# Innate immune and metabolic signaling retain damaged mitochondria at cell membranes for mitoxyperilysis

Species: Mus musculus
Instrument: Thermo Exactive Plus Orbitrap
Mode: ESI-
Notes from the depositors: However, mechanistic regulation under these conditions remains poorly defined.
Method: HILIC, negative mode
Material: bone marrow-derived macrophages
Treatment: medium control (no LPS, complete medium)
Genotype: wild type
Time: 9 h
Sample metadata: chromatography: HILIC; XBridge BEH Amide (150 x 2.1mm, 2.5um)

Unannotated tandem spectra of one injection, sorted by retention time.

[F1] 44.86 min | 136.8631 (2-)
VERY STRONG, 50-100%: 136.8630
MEDIUM, 5-20%: 92.9770,59.0133
WEAK, 0-5%: 156.8569,135.1844,134.9941,132.1891,95.0504,94.9805,93.0345,91.6334,87.7670,87.4377,84.5000,80.2048,79.9571,75.7250,52.8578

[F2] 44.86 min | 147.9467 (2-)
VERY STRONG, 50-100%: 103.9568
WEAK, 0-5%: 147.9466

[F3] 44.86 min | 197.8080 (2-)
VERY STRONG, 50-100%: 197.8082,162.8393
STRONG, 20-50%: 160.8423
WEAK, 0-5%: 179.9831

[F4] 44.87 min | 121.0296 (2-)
VERY STRONG, 50-100%: 121.0296
WEAK, 0-5%: 132.6486,119.4767,93.0344,91.6336,78.9666,74.7021,72.0277,68.3593,66.0366,65.4543,61.7671,59.1441,55.7799,51.8325,51.7899,50.7488,50.7074

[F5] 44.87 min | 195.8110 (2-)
VERY STRONG, 50-100%: 160.8423
STRONG, 20-50%: 195.8112

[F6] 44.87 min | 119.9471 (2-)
VERY STRONG, 50-100%: 61.9879
MEDIUM, 5-20%: 77.9693

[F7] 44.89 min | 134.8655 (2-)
VERY STRONG, 50-100%: 134.8655
WEAK, 0-5%: 135.0508,135.0453,135.0314

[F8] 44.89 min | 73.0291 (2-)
VERY STRONG, 50-100%: 73.0292
WEAK, 0-5%: 75.3238,71.5278,66.0825,65.9525,64.1848,64.1831,64.1093

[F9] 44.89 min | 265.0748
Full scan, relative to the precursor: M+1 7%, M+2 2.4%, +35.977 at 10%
VERY STRONG, 50-100%: 59.0133
MEDIUM, 5-20%: 96.9601,85.0293

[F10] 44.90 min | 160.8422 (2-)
VERY STRONG, 50-100%: 160.8423
MEDIUM, 5-20%: 116.9178
WEAK, 0-5%: 149.9041,145.8907,143.2207,128.4387,125.8997,123.9020,110.1510,96.5348,94.5523,91.6324,88.6849,87.5014,82.9192,73.1787,70.2857,69.6828,68.4939,67.9206,67.2817,66.7949,66.6314,60.4749,56.0423,55.4323,55.0751

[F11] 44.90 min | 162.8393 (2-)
VERY STRONG, 50-100%: 162.8392
WEAK, 0-5%: 167.0339,147.8924,127.8973,127.6213,126.3205,125.8998,119.0503,109.2058,97.9559,66.7158,63.5254,61.9878,61.7669,60.7821,59.2393,59.0323,58.7884,56.8745,56.6192,56.6136

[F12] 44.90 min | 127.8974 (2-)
VERY STRONG, 50-100%: 127.8975
WEAK, 0-5%: 104.0425,103.5158,91.6337,87.8610,86.0246,80.8573,79.9981,79.7642,69.1441,63.6281,60.1059,51.3024,50.8155,50.0737

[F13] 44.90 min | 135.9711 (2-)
VERY STRONG, 50-100%: 135.9711
MEDIUM, 5-20%: 80.9650
WEAK, 0-5%: 153.5473,130.6493,109.9421,108.0454,105.9604,105.7211,89.4430,79.9572,79.5069,76.7412,71.0173,66.9583,64.9157,61.9879,61.9288,59.8261,58.8858

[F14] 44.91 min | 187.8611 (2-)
VERY STRONG, 50-100%: 141.8682
STRONG, 20-50%: 159.8788
MEDIUM, 5-20%: 61.9878
WEAK, 0-5%: 187.8616

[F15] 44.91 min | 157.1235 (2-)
VERY STRONG, 50-100%: 157.1236,112.9226
MEDIUM, 5-20%: 59.0132
WEAK, 0-5%: 144.1922,139.0766,123.1573,118.1231,113.0973,113.0609,103.1844,97.0659,93.0842,92.1473,57.9751,57.0340

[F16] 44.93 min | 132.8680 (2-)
VERY STRONG, 50-100%: 132.8680
WEAK, 0-5%: 132.9294

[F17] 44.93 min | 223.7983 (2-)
VERY STRONG, 50-100%: 125.9000,123.9022
STRONG, 20-50%: 223.7984
WEAK, 0-5%: 126.0562

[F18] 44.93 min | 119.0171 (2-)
VERY STRONG, 50-100%: 119.0171
STRONG, 20-50%: 76.9698
MEDIUM, 5-20%: 94.9806
WEAK, 0-5%: 137.0277,117.0015,101.0065,60.9746

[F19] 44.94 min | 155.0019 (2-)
VERY STRONG, 50-100%: 139.8925,91.6338,59.0133
STRONG, 20-50%: 121.0832,117.1234,113.0608,110.1180,75.1012,64.6021,63.2925,57.9751,57.7604,53.1872

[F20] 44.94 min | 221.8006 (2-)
VERY STRONG, 50-100%: 123.9022
MEDIUM, 5-20%: 221.8007

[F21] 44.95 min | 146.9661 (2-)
VERY STRONG, 50-100%: 61.9879
WEAK, 0-5%: 57.9751

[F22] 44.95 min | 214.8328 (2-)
VERY STRONG, 50-100%: 116.9346,114.9364
STRONG, 20-50%: 125.8999
MEDIUM, 5-20%: 214.8331,123.9021,122.8943

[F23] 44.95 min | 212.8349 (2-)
VERY STRONG, 50-100%: 114.9364
STRONG, 20-50%: 123.9021
MEDIUM, 5-20%: 212.8350

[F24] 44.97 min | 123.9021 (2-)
VERY STRONG, 50-100%: 123.9022
WEAK, 0-5%: 74.0910

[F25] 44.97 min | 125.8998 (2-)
VERY STRONG, 50-100%: 125.8999
WEAK, 0-5%: 71.4255

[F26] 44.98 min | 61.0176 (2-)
VERY STRONG, 50-100%: 61.0176
WEAK, 0-5%: 61.9879,60.9926

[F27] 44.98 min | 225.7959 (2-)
VERY STRONG, 50-100%: 125.9000
STRONG, 20-50%: 225.7959,127.8974,123.9021

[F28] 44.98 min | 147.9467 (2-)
VERY STRONG, 50-100%: 103.9568
WEAK, 0-5%: 147.9467

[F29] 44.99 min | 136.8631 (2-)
VERY STRONG, 50-100%: 136.8630
MEDIUM, 5-20%: 92.9771,59.0133
WEAK, 0-5%: 119.0171,100.5208,97.3367,94.9806,93.0345,91.6340,90.1492,88.6036,79.9571,76.8574,51.4798,50.6648

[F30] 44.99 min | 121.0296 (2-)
VERY STRONG, 50-100%: 121.0296
WEAK, 0-5%: 136.4680,99.6729,93.0343,91.0448,83.3778,78.9666,75.8882,75.4354,67.2187,65.1568,64.9207,57.8738,50.0348

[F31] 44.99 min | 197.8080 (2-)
VERY STRONG, 50-100%: 197.8083,162.8393
STRONG, 20-50%: 160.8423

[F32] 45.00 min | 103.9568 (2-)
VERY STRONG, 50-100%: 103.9568
WEAK, 0-5%: 86.5049,83.9735,83.7634,62.8098,61.6451,61.2352,59.8548,52.1984

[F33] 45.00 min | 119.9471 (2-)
VERY STRONG, 50-100%: 61.9879
MEDIUM, 5-20%: 77.9693
WEAK, 0-5%: 76.9697

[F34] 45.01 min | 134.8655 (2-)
VERY STRONG, 50-100%: 134.8655
WEAK, 0-5%: 135.0503,135.0451,135.0313
